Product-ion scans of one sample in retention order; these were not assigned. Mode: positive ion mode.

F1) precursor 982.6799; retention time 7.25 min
255.169, 29 | 270.215, 21 | 340.257, 27 | 346.257, 18 | 368.254, 100 | 369.255, 22 | 453.306, 11 | 459.341, 10 |
467.321, 75 | 468.328, 26 | 481.286, 10 | 524.344, 86 | 525.342, 19 | 637.433, 14

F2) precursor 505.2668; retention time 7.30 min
123.118, 10 | 124.111, 9 | 125.119, 5 | 136.053, 100 | 137.056, 4 | 138.051, 26 | 219.209, 4 | 315.228, 6 |
340.310, 3 | 447.294, 4 | 465.298, 6 | 502.378, 27 | 503.389, 8 | 505.270, 4

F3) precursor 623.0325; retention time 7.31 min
289.943, 6 | 331.954, 10 | 351.961, 8 | 393.971, 23 | 413.976, 13 | 415.972, 12 | 455.989, 17 | 457.984, 6 |
475.994, 24 | 477.989, 38 | 540.007, 100 | 541.008, 13 | 558.018, 30 | 623.033, 99

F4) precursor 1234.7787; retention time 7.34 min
343.220, 3 | 467.319, 3 | 524.340, 2 | 576.372, 2 | 637.430, 3 | 758.512, 3 | 759.538, 2 | 1130.758, 4 |
1131.788, 2 | 1190.797, 14 | 1191.802, 9 | 1192.777, 3 | 1192.833, 2 | 1234.785, 100

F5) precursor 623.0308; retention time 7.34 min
289.944, 7 | 331.953, 11 | 351.957, 9 | 393.971, 21 | 413.975, 14 | 415.971, 16 | 455.987, 19 | 475.993, 23 |
477.989, 37 | 478.987, 5 | 540.005, 100 | 541.005, 15 | 558.016, 34 | 623.032, 95

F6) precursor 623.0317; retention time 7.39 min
289.943, 7 | 331.953, 11 | 351.960, 7 | 393.970, 21 | 413.977, 15 | 415.972, 14 | 455.987, 19 | 457.983, 7 |
475.993, 21 | 477.989, 37 | 540.006, 99 | 541.009, 11 | 558.017, 34 | 623.033, 100

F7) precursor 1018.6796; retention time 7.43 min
184.073, 2 | 483.306, 2 | 503.279, 1 | 553.255, 3 | 554.262, 4 | 581.269, 2 | 744.502, 2 | 758.519, 2 |
772.529, 5 | 773.524, 2 | 773.569, 2 | 959.671, 1 | 1016.663, 3 | 1018.679, 100

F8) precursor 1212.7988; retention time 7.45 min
270.215, 23 | 340.259, 17 | 368.254, 76 | 369.257, 17 | 467.322, 100 | 468.324, 30 | 524.344, 94 | 525.352, 21 |
576.374, 38 | 577.377, 22 | 637.427, 31 | 689.453, 21 | 736.531, 19 | 746.486, 30

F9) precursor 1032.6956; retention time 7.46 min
201.129, 6 | 213.165, 6 | 275.154, 11 | 313.219, 6 | 377.262, 6 | 409.268, 7 | 467.316, 6 | 553.256, 48 |
554.255, 32 | 609.314, 6 | 758.523, 6 | 944.638, 8 | 1030.692, 18 | 1032.700, 100

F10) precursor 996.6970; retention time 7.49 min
255.169, 17 | 270.218, 14 | 340.259, 24 | 368.254, 100 | 369.256, 15 | 374.290, 12 | 453.306, 56 | 454.306, 24 |
467.323, 23 | 510.330, 75 | 511.332, 19 | 524.345, 9 | 538.361, 10 | 623.409, 19

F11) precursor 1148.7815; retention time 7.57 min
184.137, 1 | 345.242, 2 | 437.203, 2 | 599.495, 2 | 719.456, 2 | 736.478, 1 | 741.436, 1 | 758.500, 3 |
758.535, 3 | 759.513, 3 | 944.647, 1 | 1146.771, 2 | 1146.844, 1 | 1148.782, 100

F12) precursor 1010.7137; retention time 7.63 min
255.170, 21 | 270.218, 17 | 340.258, 33 | 368.254, 99 | 369.257, 22 | 374.290, 16 | 467.322, 100 | 468.324, 24 |
487.374, 10 | 524.343, 82 | 525.347, 26 | 544.394, 10 | 637.427, 19 | 736.531, 8

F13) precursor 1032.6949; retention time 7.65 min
184.073, 9 | 219.139, 1 | 245.109, 2 | 259.167, 2 | 301.210, 3 | 317.206, 2 | 433.260, 1 | 465.295, 4 |
591.510, 5 | 758.511, 4 | 759.524, 2 | 1029.645, 2 | 1030.688, 5 | 1032.693, 100

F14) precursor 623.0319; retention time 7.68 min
289.943, 5 | 331.953, 12 | 351.959, 8 | 393.970, 21 | 413.975, 14 | 415.972, 13 | 455.987, 19 | 457.981, 7 |
475.992, 21 | 477.989, 41 | 540.006, 99 | 541.008, 13 | 558.016, 35 | 623.031, 100

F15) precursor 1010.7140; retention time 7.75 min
213.197, 11 | 255.168, 21 | 270.217, 26 | 340.259, 30 | 341.261, 9 | 368.255, 100 | 369.259, 25 | 374.290, 10 |
467.323, 71 | 468.325, 27 | 524.344, 65 | 525.345, 24 | 544.398, 13 | 637.428, 15

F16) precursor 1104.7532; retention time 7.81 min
631.450, 1 | 680.647, 1 | 681.663, 1 | 682.633, 2 | 683.642, 1 | 758.520, 4 | 759.518, 2 | 760.523, 1 |
944.641, 1 | 1104.751, 100

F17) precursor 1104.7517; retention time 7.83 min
282.284, 2 | 583.367, 1 | 629.424, 2 | 631.453, 3 | 633.450, 2 | 637.418, 1 | 680.646, 3 | 681.659, 3 |
682.641, 4 | 683.639, 2 | 758.507, 4 | 759.517, 3 | 944.648, 2 | 1104.751, 100

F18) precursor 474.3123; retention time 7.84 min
119.087, 3 | 149.135, 3 | 150.136, 3 | 174.028, 4 | 250.062, 36 | 251.064, 9 | 306.124, 70 | 307.129, 15 |
362.187, 100 | 363.191, 21 | 364.193, 3 | 418.252, 12 | 419.259, 2 | 474.313, 4

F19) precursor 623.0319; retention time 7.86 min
289.942, 7 | 331.951, 12 | 351.959, 7 | 393.970, 20 | 413.976, 14 | 415.970, 14 | 455.986, 18 | 457.980, 5 |
475.992, 20 | 477.987, 37 | 540.005, 100 | 541.006, 12 | 558.016, 31 | 623.031, 98

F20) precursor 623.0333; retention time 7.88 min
289.946, 5 | 331.954, 9 | 351.960, 9 | 393.971, 23 | 413.977, 13 | 415.972, 16 | 455.988, 21 | 457.986, 8 |
475.993, 18 | 477.990, 39 | 540.006, 93 | 541.009, 13 | 558.018, 31 | 623.034, 100

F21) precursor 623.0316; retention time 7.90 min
289.944, 6 | 331.955, 13 | 351.958, 8 | 393.971, 20 | 413.977, 13 | 415.972, 13 | 455.986, 17 | 457.984, 6 |
475.993, 24 | 477.989, 44 | 540.006, 100 | 541.011, 10 | 558.018, 33 | 623.032, 100

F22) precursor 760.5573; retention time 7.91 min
138.093, 7 | 184.074, 100 | 185.078, 12 | 186.077, 5 | 236.149, 8 | 257.226, 4 | 272.255, 8 | 275.238, 6 |
290.249, 4 | 308.259, 3 | 496.364, 4 | 498.382, 19 | 499.385, 4 | 758.589, 8

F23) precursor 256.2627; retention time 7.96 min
97.099, 4 | 98.102, 6 | 109.104, 3 | 111.082, 5 | 111.122, 4 | 121.104, 3 | 140.139, 3 | 151.113, 3 |
175.049, 3 | 175.066, 5 | 188.089, 4 | 238.250, 23 | 239.257, 9 | 256.266, 100

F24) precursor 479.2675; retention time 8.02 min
107.083, 2 | 109.103, 4 | 120.988, 2 | 140.071, 2 | 151.082, 2 | 168.175, 2 | 180.177, 4 | 184.076, 3 |
187.118, 2 | 207.102, 2 | 350.171, 2 | 439.282, 2 | 461.411, 2 | 479.268, 100

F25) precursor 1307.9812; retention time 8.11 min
451.316, 100 | 452.319, 29 | 453.323, 5 | 469.327, 22 | 470.330, 7 | 879.644, 7 | 880.649, 4

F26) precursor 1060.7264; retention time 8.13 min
149.095, 3 | 151.111, 3 | 184.069, 4 | 333.193, 3 | 429.218, 3 | 525.332, 3 | 681.425, 3 | 699.437, 4 |
758.526, 5 | 782.568, 3 | 901.598, 3 | 973.599, 6 | 974.591, 4 | 1060.730, 100

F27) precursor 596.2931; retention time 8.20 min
311.293, 2 | 312.329, 2 | 340.393, 3 | 441.206, 2 | 497.285, 7 | 498.285, 4 | 592.675, 20 | 593.338, 2 |
593.417, 1 | 593.450, 1 | 593.680, 50 | 594.604, 2 | 594.685, 16 | 596.295, 100

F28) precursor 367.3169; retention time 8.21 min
95.089, 6 | 105.072, 6 | 109.103, 7 | 114.090, 5 | 132.097, 5 | 140.072, 5 | 166.025, 6 | 212.207, 7 |
280.300, 9 | 313.194, 5 | 322.314, 9 | 322.348, 6 | 365.389, 6 | 367.320, 100

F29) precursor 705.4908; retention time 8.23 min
184.072, 100 | 207.100, 11 | 263.128, 19 | 322.137, 15 | 335.142, 17 | 335.220, 11 | 367.316, 9 | 423.235, 18 |
463.265, 31 | 487.268, 34 | 557.344, 16 | 575.355, 29 | 577.369, 19 | 617.401, 15

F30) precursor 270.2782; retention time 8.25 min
109.042, 7 | 154.161, 7 | 172.077, 8 | 180.108, 7 | 186.164, 6 | 189.113, 7 | 210.228, 9 | 239.255, 6 |
252.241, 8 | 252.267, 8 | 253.270, 9 | 254.251, 6 | 255.256, 7 | 270.279, 100

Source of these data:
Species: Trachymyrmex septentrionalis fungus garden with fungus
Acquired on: maXis
Strain: JKS1884
Material: fungus garden
Method: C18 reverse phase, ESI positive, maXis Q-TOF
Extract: dichloromethane-methanol 2:1
Dataset: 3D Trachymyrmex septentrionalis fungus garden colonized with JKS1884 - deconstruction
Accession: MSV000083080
